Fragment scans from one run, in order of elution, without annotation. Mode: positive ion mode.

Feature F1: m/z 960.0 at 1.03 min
[119.0, 2] [258.0, 3] [421.4, 3] [657.3, 3] [662.1, 2] [691.4, 4] [772.4, 2] [795.4, 4] [811.1, 3] [830.7, 3] [833.7, 4] [835.2, 3] [856.4, 3] [902.4, 2] [904.2, 3] [959.6, 3] [959.8, 3] [960.0, 100]

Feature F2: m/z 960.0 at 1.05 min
[101.0, 12] [108.0, 6] [159.0, 8] [249.1, 7] [503.1, 6] [700.7, 7] [774.7, 6] [775.6, 6] [781.7, 6] [805.6, 6] [852.2, 6] [858.0, 7] [860.7, 7] [863.0, 5] [863.7, 8] [899.9, 6] [908.5, 5] [960.0, 100]

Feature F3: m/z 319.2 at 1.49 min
[76.7, 6] [163.0, 100] [163.9, 6] [165.0, 10] [181.0, 51] [183.0, 7] [233.5, 6] [241.0, 48] [242.0, 7] [242.0, 9] [243.0, 8] [246.9, 6] [249.0, 6] [250.0, 6] [259.0, 12] [281.6, 6] [294.9, 7] [319.2, 13]

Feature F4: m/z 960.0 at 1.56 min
[207.1, 8] [585.3, 7] [686.2, 7] [734.9, 6] [769.6, 6] [777.3, 7] [831.6, 7] [833.0, 7] [849.0, 9] [959.7, 5] [960.0, 100] [960.1, 6]

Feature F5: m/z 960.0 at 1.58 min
[135.1, 6] [301.3, 6] [508.8, 6] [715.2, 6] [735.8, 5] [743.2, 7] [766.7, 6] [768.3, 6] [774.7, 5] [849.6, 6] [956.6, 6] [958.0, 7] [960.0, 100]

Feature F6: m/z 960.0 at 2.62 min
[207.1, 6] [639.3, 7] [680.7, 7] [720.8, 6] [724.1, 6] [744.5, 7] [749.2, 6] [805.7, 7] [816.6, 6] [848.0, 6] [857.1, 9] [866.8, 7] [871.2, 5] [879.7, 5] [941.1, 6] [959.6, 6] [960.0, 100] [960.2, 7]

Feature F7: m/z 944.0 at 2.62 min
[383.4, 9] [558.8, 13] [621.7, 9] [684.7, 8] [716.7, 7] [725.9, 7] [820.6, 9] [848.7, 10] [896.1, 9] [928.9, 10] [944.0, 100] [944.1, 7]

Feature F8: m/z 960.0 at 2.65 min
[235.1, 6] [393.9, 5] [644.7, 6] [678.0, 5] [733.8, 5] [804.8, 8] [817.2, 5] [831.7, 8] [846.7, 6] [894.9, 5] [941.0, 4] [960.0, 100] [960.2, 11]

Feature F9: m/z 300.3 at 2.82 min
[97.1, 6] [140.1, 19] [141.1, 5] [155.0, 5] [215.6, 5] [220.9, 5] [222.1, 5] [229.1, 5] [230.6, 6] [239.2, 5] [247.0, 6] [257.2, 8] [263.7, 6] [277.8, 6] [293.0, 5] [299.9, 6] [300.0, 5] [300.3, 100]

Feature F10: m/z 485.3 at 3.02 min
[273.7, 29] [295.2, 29] [319.2, 31] [337.3, 49] [344.6, 31] [368.9, 31] [376.1, 30] [406.8, 32] [413.3, 100] [413.5, 37] [419.0, 38] [421.6, 29] [430.3, 41] [431.3, 29] [467.3, 50] [470.3, 52] [482.9, 31] [485.3, 44]

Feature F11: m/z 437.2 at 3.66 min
[129.0, 4] [173.1, 4] [210.1, 4] [249.2, 4] [279.1, 4] [301.2, 4] [302.9, 4] [336.0, 5] [341.3, 4] [346.9, 4] [389.9, 4] [397.3, 4] [402.4, 4] [414.2, 5] [426.7, 4] [435.3, 4] [437.2, 100] [437.3, 12]

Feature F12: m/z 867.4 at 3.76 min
[227.0, 6] [311.1, 8] [409.3, 6] [437.2, 16] [452.8, 6] [453.2, 100] [454.2, 32] [455.2, 14] [456.2, 12] [522.8, 7] [555.8, 7] [632.7, 7] [689.7, 6] [700.7, 7] [717.1, 6] [754.2, 7] [812.1, 7] [818.5, 7]

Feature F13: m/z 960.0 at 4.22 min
[108.0, 4] [271.8, 4] [614.7, 4] [722.2, 4] [765.3, 4] [777.7, 5] [786.2, 4] [810.8, 5] [832.7, 5] [843.8, 4] [861.7, 4] [877.8, 4] [891.8, 5] [892.6, 4] [904.1, 4] [905.3, 5] [913.1, 4] [960.0, 100]

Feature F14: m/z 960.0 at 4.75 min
[310.2, 5] [662.8, 6] [687.1, 5] [705.9, 5] [741.3, 5] [757.7, 6] [758.8, 5] [764.0, 6] [820.1, 6] [828.6, 4] [828.7, 5] [879.2, 5] [898.8, 5] [911.7, 5] [925.0, 5] [939.0, 6] [958.0, 9] [960.0, 100]

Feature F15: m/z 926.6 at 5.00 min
[119.7, 13] [207.9, 8] [247.9, 12] [288.0, 8] [314.2, 8] [444.0, 8] [567.0, 9] [681.0, 10] [714.7, 9] [753.6, 8] [766.5, 8] [792.0, 9] [795.7, 8] [811.3, 9] [922.0, 85] [923.0, 100] [924.0, 34] [925.0, 8]

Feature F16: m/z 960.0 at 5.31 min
[108.0, 3] [180.7, 5] [717.7, 3] [776.2, 4] [813.8, 4] [820.8, 4] [839.0, 3] [844.8, 3] [864.8, 4] [868.8, 4] [873.2, 3] [874.2, 4] [875.1, 3] [876.7, 4] [892.6, 3] [958.0, 4] [960.0, 100] [960.2, 4]

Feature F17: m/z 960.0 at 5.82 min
[230.9, 4] [298.2, 4] [616.8, 5] [730.9, 4] [762.6, 4] [765.3, 4] [766.2, 4] [772.1, 5] [785.6, 4] [790.7, 4] [845.8, 4] [848.5, 5] [857.2, 4] [874.6, 4] [890.9, 5] [894.8, 4] [945.5, 5] [960.0, 100]

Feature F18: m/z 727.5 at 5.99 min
[185.1, 6] [186.1, 7] [193.1, 6] [214.9, 5] [227.0, 5] [255.0, 7] [296.2, 5] [331.2, 6] [335.1, 8] [419.2, 5] [487.8, 7] [542.8, 5] [585.7, 6] [637.7, 5] [645.2, 5] [648.7, 5] [652.2, 5] [727.5, 100]

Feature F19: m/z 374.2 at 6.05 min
[107.1, 6] [138.5, 5] [237.8, 5] [243.8, 5] [270.9, 6] [290.4, 6] [308.9, 5] [311.2, 5] [313.0, 6] [319.9, 5] [320.0, 5] [326.9, 6] [339.9, 5] [348.4, 5] [371.7, 5] [372.2, 14] [374.1, 5] [374.2, 100]

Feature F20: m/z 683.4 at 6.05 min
[157.0, 3] [159.0, 3] [183.1, 3] [200.1, 4] [244.1, 3] [278.9, 3] [293.0, 4] [329.2, 4] [370.0, 3] [406.8, 3] [413.3, 5] [541.7, 4] [566.8, 4] [641.3, 4] [683.2, 3] [683.3, 3] [683.4, 100] [683.6, 3]

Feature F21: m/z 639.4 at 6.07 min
[144.1, 4] [154.8, 5] [174.9, 4] [217.1, 4] [301.1, 4] [363.1, 4] [411.9, 4] [455.4, 5] [488.9, 4] [494.3, 4] [501.8, 4] [520.5, 4] [521.3, 4] [552.4, 4] [558.2, 6] [636.9, 7] [639.1, 4] [639.4, 100]

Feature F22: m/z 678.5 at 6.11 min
[121.1, 39] [254.1, 43] [289.9, 48] [291.2, 59] [324.9, 41] [377.0, 42] [436.8, 45] [466.8, 54] [474.9, 41] [481.3, 44] [546.1, 53] [558.7, 66] [577.8, 42] [583.5, 53] [598.1, 51] [612.1, 39] [620.8, 40] [678.5, 100]

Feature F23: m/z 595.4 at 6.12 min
[89.9, 2] [159.0, 2] [185.1, 2] [214.1, 2] [215.1, 2] [227.0, 2] [228.1, 2] [243.1, 2] [292.9, 2] [315.2, 2] [467.3, 2] [510.3, 2] [529.1, 2] [529.7, 2] [580.5, 2] [589.1, 2] [595.2, 2] [595.4, 100]

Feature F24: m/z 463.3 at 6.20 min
[155.1, 4] [156.1, 4] [162.0, 4] [186.1, 8] [188.1, 5] [221.1, 4] [268.9, 5] [307.9, 5] [320.7, 5] [334.3, 4] [337.1, 4] [346.0, 4] [370.3, 5] [403.4, 5] [435.0, 5] [463.2, 4] [463.3, 100] [463.4, 4]

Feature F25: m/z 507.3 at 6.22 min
[137.1, 2] [142.1, 2] [200.1, 2] [243.1, 2] [245.7, 2] [299.2, 2] [299.7, 1] [315.8, 2] [421.2, 2] [429.8, 2] [435.3, 2] [460.6, 2] [470.0, 2] [474.0, 2] [482.8, 2] [504.6, 2] [507.1, 2] [507.3, 100]

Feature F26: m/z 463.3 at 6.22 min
[118.9, 4] [119.5, 5] [127.0, 5] [146.6, 6] [188.1, 4] [204.2, 5] [215.1, 4] [337.2, 8] [341.9, 5] [367.9, 4] [377.2, 12] [389.2, 6] [401.1, 5] [409.5, 4] [420.5, 5] [461.3, 4] [463.3, 100] [463.4, 6]

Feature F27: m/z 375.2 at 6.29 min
[135.1, 7] [154.9, 8] [211.0, 7] [222.9, 7] [235.8, 7] [262.0, 7] [290.9, 9] [322.9, 7] [330.4, 7] [331.0, 7] [331.4, 7] [335.9, 9] [340.7, 8] [343.5, 8] [347.0, 11] [373.2, 13] [373.3, 7] [375.2, 100]

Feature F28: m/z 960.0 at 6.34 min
[291.2, 4] [303.9, 4] [419.2, 4] [508.9, 4] [579.9, 4] [694.2, 5] [787.7, 4] [852.8, 4] [865.1, 4] [866.3, 4] [870.7, 4] [896.5, 4] [896.8, 5] [898.6, 5] [914.2, 4] [917.1, 4] [930.8, 5] [960.0, 100]

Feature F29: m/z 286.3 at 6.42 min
[45.9, 9] [99.5, 8] [128.7, 7] [135.1, 7] [139.1, 9] [158.1, 9] [165.2, 8] [217.0, 7] [217.2, 7] [220.6, 8] [220.9, 13] [222.9, 9] [230.2, 8] [241.1, 7] [284.2, 8] [286.1, 7] [286.3, 100] [286.7, 8]

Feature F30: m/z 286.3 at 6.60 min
[106.5, 5] [109.0, 5] [123.6, 7] [135.1, 6] [139.8, 5] [181.1, 5] [189.0, 6] [215.2, 5] [222.9, 5] [227.0, 6] [232.6, 6] [268.9, 6] [284.3, 14] [284.3, 5] [286.2, 6] [286.3, 100] [286.5, 5] [286.7, 6]

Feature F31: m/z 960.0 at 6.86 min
[159.0, 7] [245.0, 8] [565.3, 7] [602.2, 7] [670.7, 8] [785.7, 8] [852.7, 8] [855.8, 7] [878.2, 8] [879.3, 8] [879.6, 8] [886.9, 9] [887.8, 8] [890.7, 8] [896.2, 7] [910.5, 8] [923.8, 8] [960.0, 100]

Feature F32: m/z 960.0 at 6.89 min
[77.1, 7] [278.3, 7] [562.8, 7] [566.8, 7] [582.8, 7] [626.3, 8] [765.9, 7] [818.4, 7] [832.7, 9] [840.7, 8] [851.1, 10] [861.7, 7] [871.3, 7] [872.3, 7] [889.1, 7] [892.9, 8] [904.2, 7] [960.0, 100]

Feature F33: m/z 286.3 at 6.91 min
[58.4, 4] [87.0, 4] [102.2, 5] [113.1, 4] [141.2, 4] [155.4, 4] [156.2, 5] [158.1, 4] [187.9, 4] [198.1, 4] [211.1, 4] [220.9, 5] [240.0, 4] [268.3, 4] [284.3, 10] [284.3, 21] [286.3, 100] [286.4, 6]

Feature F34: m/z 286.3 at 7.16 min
[134.0, 5] [140.2, 4] [143.3, 4] [151.1, 5] [182.2, 4] [187.1, 5] [194.2, 5] [210.1, 4] [220.9, 6] [249.8, 5] [250.9, 4] [252.9, 5] [254.3, 4] [275.1, 4] [284.3, 5] [284.3, 20] [286.2, 5] [286.3, 100]

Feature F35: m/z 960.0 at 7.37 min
[205.1, 7] [334.0, 8] [356.2, 7] [370.9, 7] [590.7, 7] [618.8, 7] [693.7, 7] [743.7, 8] [746.2, 9] [751.2, 8] [863.2, 8] [864.6, 7] [876.7, 8] [880.3, 7] [891.7, 8] [909.7, 7] [910.1, 7] [960.0, 100]

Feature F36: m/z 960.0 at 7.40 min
[59.1, 8] [265.0, 8] [350.9, 8] [411.0, 9] [610.8, 7] [728.8, 7] [831.7, 8] [832.2, 9] [844.3, 9] [847.3, 9] [881.2, 8] [891.7, 7] [892.0, 8] [899.7, 7] [900.1, 8] [908.2, 11] [933.2, 7] [960.0, 100]

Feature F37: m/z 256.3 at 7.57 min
[46.7, 3] [47.4, 4] [68.9, 4] [89.5, 4] [99.8, 4] [100.1, 4] [102.1, 4] [125.8, 4] [147.1, 4] [175.1, 5] [177.1, 4] [177.2, 4] [189.2, 4] [193.5, 4] [205.0, 4] [224.4, 4] [238.5, 4] [256.3, 100]

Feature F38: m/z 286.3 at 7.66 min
[64.0, 6] [73.2, 8] [83.5, 7] [113.2, 6] [148.3, 9] [150.3, 6] [171.1, 8] [220.9, 6] [221.9, 7] [240.2, 6] [242.2, 6] [267.6, 7] [268.3, 6] [269.2, 7] [284.3, 9] [284.5, 8] [286.2, 6] [286.3, 100]

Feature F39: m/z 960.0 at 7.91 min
[92.3, 4] [159.0, 7] [480.2, 5] [651.7, 5] [683.9, 5] [830.6, 4] [841.9, 5] [858.3, 6] [866.7, 4] [872.3, 6] [874.7, 5] [887.7, 6] [888.3, 4] [889.7, 5] [892.2, 6] [892.8, 5] [960.0, 100] [960.2, 4]

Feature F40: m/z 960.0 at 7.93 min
[161.1, 11] [226.9, 10] [244.0, 9] [263.3, 8] [341.2, 9] [368.2, 8] [630.4, 9] [685.2, 9] [696.8, 11] [844.7, 8] [846.7, 8] [883.7, 9] [885.2, 9] [914.6, 9] [958.0, 8] [958.1, 10] [959.8, 9] [960.0, 100]

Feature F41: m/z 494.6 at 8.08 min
[159.0, 6] [217.1, 6] [220.9, 9] [238.9, 9] [242.3, 7] [243.2, 8] [265.1, 6] [288.9, 21] [325.2, 7] [356.9, 6] [373.0, 8] [396.3, 8] [429.1, 6] [429.8, 6] [434.0, 6] [479.8, 7] [494.5, 6] [494.6, 100]

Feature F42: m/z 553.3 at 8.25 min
[311.2, 7] [335.7, 7] [360.9, 7] [372.5, 9] [386.8, 7] [418.9, 7] [419.2, 6] [419.9, 7] [456.4, 8] [472.9, 6] [494.3, 6] [507.5, 7] [528.0, 12] [540.5, 7] [544.0, 10] [553.3, 100] [553.3, 9] [553.5, 7]

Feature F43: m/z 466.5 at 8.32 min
[181.1, 8] [194.2, 8] [226.9, 9] [239.1, 8] [242.3, 12] [262.9, 8] [267.8, 8] [296.6, 9] [329.2, 8] [330.9, 8] [370.2, 8] [371.3, 9] [398.9, 9] [409.9, 8] [434.4, 8] [441.3, 10] [443.7, 10] [466.5, 100]

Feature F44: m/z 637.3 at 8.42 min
[151.0, 7] [161.1, 7] [163.0, 12] [175.0, 7] [189.2, 7] [288.9, 10] [337.0, 61] [338.0, 12] [393.1, 37] [394.1, 10] [395.1, 7] [469.1, 16] [525.2, 18] [526.2, 7] [581.2, 39] [582.2, 9] [635.5, 7] [637.3, 100]

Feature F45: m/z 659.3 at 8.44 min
[83.0, 2] [177.1, 3] [249.1, 2] [305.1, 2] [308.9, 2] [335.2, 2] [342.9, 2] [352.1, 2] [414.8, 2] [430.9, 2] [504.9, 2] [600.8, 2] [614.2, 2] [617.9, 3] [622.0, 2] [629.9, 2] [639.3, 2] [659.3, 100]

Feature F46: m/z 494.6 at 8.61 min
[75.6, 5] [144.1, 5] [178.8, 5] [184.1, 4] [220.9, 4] [227.0, 4] [242.3, 5] [243.2, 4] [270.3, 4] [288.9, 13] [297.8, 4] [368.9, 4] [395.1, 4] [395.2, 4] [443.6, 4] [494.2, 4] [494.3, 4] [494.6, 100]

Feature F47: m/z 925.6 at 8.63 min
[292.2, 6] [340.9, 4] [419.2, 5] [563.7, 5] [566.0, 7] [578.9, 5] [609.8, 4] [621.3, 5] [678.0, 7] [679.0, 10] [715.8, 5] [754.0, 7] [790.0, 7] [921.9, 4] [922.0, 100] [923.0, 46] [924.0, 13] [925.6, 10]

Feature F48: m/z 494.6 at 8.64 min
[142.6, 4] [190.4, 3] [227.0, 4] [270.3, 3] [272.0, 3] [288.0, 3] [288.9, 12] [329.5, 3] [362.9, 5] [363.7, 5] [369.2, 4] [375.3, 3] [395.3, 3] [425.3, 3] [443.6, 5] [473.7, 3] [494.3, 3] [494.6, 100]

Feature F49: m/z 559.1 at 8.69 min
[118.1, 6] [216.9, 5] [227.0, 6] [264.0, 5] [282.9, 5] [289.9, 6] [301.2, 5] [307.1, 5] [397.1, 7] [469.8, 6] [488.4, 7] [496.9, 6] [502.9, 5] [512.1, 5] [525.8, 6] [559.1, 100] [559.2, 15] [559.4, 26]

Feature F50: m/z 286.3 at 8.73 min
[75.4, 9] [92.2, 6] [114.1, 5] [143.1, 10] [196.0, 5] [214.5, 7] [220.9, 9] [222.2, 6] [232.9, 6] [239.1, 6] [250.0, 7] [264.9, 6] [266.3, 5] [268.3, 6] [268.3, 6] [284.3, 8] [284.3, 5] [286.3, 100]

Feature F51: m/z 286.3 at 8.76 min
[67.6, 4] [112.9, 5] [119.0, 4] [123.1, 5] [141.8, 4] [154.9, 4] [179.0, 5] [179.1, 4] [185.9, 3] [202.0, 3] [205.1, 4] [220.9, 9] [245.2, 4] [267.3, 4] [283.9, 3] [284.3, 12] [284.3, 4] [286.3, 100]

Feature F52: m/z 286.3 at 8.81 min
[54.3, 6] [64.4, 5] [66.3, 5] [78.3, 5] [82.1, 5] [87.6, 6] [90.2, 5] [91.0, 5] [99.1, 5] [135.2, 5] [231.2, 5] [243.3, 5] [267.3, 6] [268.3, 5] [284.3, 100] [286.2, 5] [286.2, 5] [286.3, 76]

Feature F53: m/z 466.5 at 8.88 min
[135.1, 5] [167.0, 5] [195.7, 5] [210.1, 5] [214.2, 4] [216.9, 4] [233.2, 5] [239.2, 5] [242.3, 5] [255.1, 5] [262.9, 4] [314.9, 6] [336.9, 5] [382.3, 5] [442.2, 5] [464.2, 5] [466.3, 11] [466.5, 100]

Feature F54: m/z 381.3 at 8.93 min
[106.9, 6] [222.5, 5] [223.1, 4] [226.7, 5] [255.2, 5] [265.8, 4] [266.9, 5] [273.1, 4] [313.8, 4] [326.9, 5] [335.9, 4] [342.4, 4] [359.2, 4] [359.7, 4] [378.8, 4] [379.2, 5] [379.3, 6] [381.3, 100]

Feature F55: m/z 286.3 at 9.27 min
[61.6, 5] [97.3, 5] [121.6, 6] [144.1, 6] [153.3, 5] [172.4, 5] [199.7, 6] [220.9, 5] [222.9, 6] [238.4, 5] [244.9, 6] [252.5, 5] [277.0, 5] [283.3, 5] [284.3, 18] [286.2, 5] [286.2, 6] [286.3, 100]

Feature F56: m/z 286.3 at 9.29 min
[49.5, 4] [126.5, 4] [140.0, 5] [145.1, 4] [155.2, 5] [170.6, 6] [188.9, 4] [212.9, 5] [217.9, 5] [220.9, 13] [235.8, 5] [261.9, 5] [269.9, 6] [270.1, 4] [284.3, 10] [284.3, 5] [286.2, 6] [286.3, 100]

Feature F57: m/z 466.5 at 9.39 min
[111.7, 4] [197.5, 4] [242.3, 5] [243.3, 4] [292.4, 5] [334.9, 4] [339.3, 4] [388.5, 5] [402.9, 5] [416.0, 4] [418.8, 4] [441.5, 7] [444.7, 4] [447.8, 4] [450.3, 5] [466.4, 5] [466.5, 100] [466.8, 4]

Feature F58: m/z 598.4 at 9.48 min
[111.1, 7] [159.0, 7] [188.1, 8] [199.7, 7] [226.9, 24] [333.2, 8] [430.9, 16] [463.0, 6] [489.3, 8] [550.7, 6] [552.7, 6] [569.3, 9] [588.4, 7] [594.6, 7] [595.9, 6] [598.4, 100] [598.5, 8] [598.6, 7]

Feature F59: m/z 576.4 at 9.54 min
[195.9, 9] [254.1, 12] [300.2, 9] [353.2, 8] [370.8, 8] [376.8, 9] [406.2, 9] [418.9, 8] [447.3, 8] [503.3, 10] [526.9, 11] [541.3, 10] [553.2, 9] [565.9, 9] [573.4, 13] [573.6, 10] [574.4, 18] [576.4, 100]

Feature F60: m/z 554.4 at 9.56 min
[227.0, 18] [232.1, 10] [298.2, 12] [344.3, 12] [366.1, 8] [411.0, 8] [424.9, 8] [486.9, 9] [519.5, 9] [537.0, 9] [537.5, 8] [543.9, 8] [544.5, 8] [550.6, 8] [551.9, 10] [554.3, 10] [554.4, 100] [554.6, 8]

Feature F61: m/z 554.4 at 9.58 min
[133.1, 12] [223.1, 12] [227.0, 8] [257.0, 9] [270.3, 8] [289.1, 11] [372.1, 9] [381.3, 8] [418.9, 8] [420.7, 10] [493.5, 10] [519.0, 9] [528.0, 10] [530.8, 8] [536.5, 9] [552.4, 9] [554.4, 100] [554.6, 9]

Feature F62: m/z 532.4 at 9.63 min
[210.1, 6] [227.0, 8] [254.1, 5] [263.2, 5] [294.9, 5] [326.9, 4] [398.9, 5] [465.2, 4] [482.8, 4] [496.3, 5] [496.9, 4] [515.8, 5] [521.4, 8] [521.9, 5] [529.4, 11] [530.5, 11] [532.4, 100] [532.4, 4]

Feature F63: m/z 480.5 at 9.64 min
[243.3, 7] [289.2, 9] [318.8, 7] [342.0, 7] [366.9, 7] [381.0, 8] [413.3, 8] [436.0, 10] [440.2, 7] [477.3, 7] [478.3, 7] [480.2, 7] [480.3, 6] [480.4, 6] [480.5, 100] [480.6, 8]

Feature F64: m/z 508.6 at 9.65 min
[102.1, 5] [146.1, 6] [155.1, 5] [172.1, 7] [215.9, 6] [216.9, 6] [226.9, 8] [239.0, 6] [255.7, 5] [268.3, 8] [334.1, 5] [341.2, 7] [415.7, 5] [487.8, 7] [506.4, 7] [506.6, 9] [508.4, 11] [508.6, 100]

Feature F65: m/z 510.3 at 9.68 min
[133.1, 7] [177.1, 7] [188.1, 9] [226.9, 8] [256.3, 8] [257.3, 7] [270.3, 6] [305.2, 7] [310.9, 6] [314.7, 8] [379.3, 6] [386.6, 8] [386.8, 8] [507.3, 6] [508.6, 100] [510.3, 89] [510.6, 11] [510.6, 9]

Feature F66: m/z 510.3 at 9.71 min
[136.8, 8] [172.4, 7] [194.9, 7] [225.2, 11] [239.7, 8] [270.3, 15] [302.8, 8] [303.9, 8] [325.8, 8] [330.3, 8] [376.9, 8] [421.2, 8] [502.7, 9] [507.3, 8] [508.4, 10] [508.6, 100] [510.3, 51] [510.6, 26]

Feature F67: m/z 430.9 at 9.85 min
[69.6, 7] [144.1, 7] [149.0, 6] [159.0, 26] [172.6, 8] [184.9, 6] [185.0, 6] [227.0, 100] [228.0, 13] [318.9, 7] [320.9, 11] [325.3, 8] [346.9, 6] [382.3, 9] [428.3, 6] [429.2, 7] [429.3, 9] [431.2, 6]

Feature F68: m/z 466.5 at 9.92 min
[84.7, 3] [95.0, 4] [99.0, 4] [171.8, 4] [214.2, 5] [242.3, 3] [258.3, 3] [261.1, 4] [270.3, 4] [271.3, 4] [317.0, 4] [322.2, 4] [357.3, 5] [411.7, 5] [466.3, 5] [466.5, 100] [466.6, 4] [466.8, 5]

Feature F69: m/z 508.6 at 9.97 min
[254.3, 4] [284.3, 4] [297.1, 5] [306.9, 5] [335.0, 4] [350.4, 4] [372.8, 5] [378.8, 4] [381.3, 5] [395.2, 4] [432.8, 4] [440.1, 4] [466.1, 5] [499.3, 4] [500.0, 4] [505.8, 4] [508.4, 6] [508.6, 100]

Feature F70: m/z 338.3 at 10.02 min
[79.7, 6] [121.1, 6] [123.1, 8] [135.1, 8] [142.1, 8] [149.1, 5] [159.6, 5] [183.4, 6] [198.2, 5] [226.2, 9] [228.2, 5] [237.2, 5] [247.2, 8] [303.3, 15] [304.3, 7] [321.3, 20] [322.3, 6] [338.3, 100]

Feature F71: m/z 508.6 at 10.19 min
[207.4, 2] [227.0, 3] [235.1, 2] [240.3, 2] [256.3, 2] [270.3, 2] [284.3, 3] [307.9, 4] [354.9, 3] [362.2, 3] [373.2, 2] [413.3, 3] [438.9, 3] [465.2, 3] [506.3, 2] [506.6, 4] [508.4, 2] [508.6, 100]

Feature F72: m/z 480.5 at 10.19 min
[189.1, 7] [227.3, 8] [257.2, 10] [270.3, 7] [271.3, 8] [276.9, 8] [301.4, 7] [305.7, 8] [314.3, 8] [327.0, 7] [368.2, 8] [412.3, 7] [414.8, 8] [455.7, 7] [464.5, 10] [478.5, 8] [480.3, 8] [480.5, 100]

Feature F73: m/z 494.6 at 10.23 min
[159.0, 2] [227.0, 8] [242.3, 1] [270.3, 3] [271.3, 1] [352.9, 1] [362.9, 1] [382.3, 1] [473.1, 1] [490.5, 1] [491.4, 1] [492.3, 1] [492.5, 3] [494.2, 1] [494.5, 1] [494.6, 100] [494.7, 1] [494.9, 1]

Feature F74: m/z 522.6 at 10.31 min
[125.1, 8] [173.2, 7] [184.9, 12] [227.0, 21] [238.9, 8] [270.3, 7] [271.2, 7] [320.9, 20] [326.7, 7] [379.1, 7] [388.8, 26] [390.8, 7] [456.8, 10] [501.4, 7] [519.5, 8] [519.9, 7] [520.6, 44] [522.6, 100]

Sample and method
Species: Cyanobacteria
Mass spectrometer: maXis
Preparation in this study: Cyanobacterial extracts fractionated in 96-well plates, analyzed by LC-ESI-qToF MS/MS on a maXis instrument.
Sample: method: LC-ESI-qToF MS/MS, maXis
Study: Cyanobacteria
MassIVE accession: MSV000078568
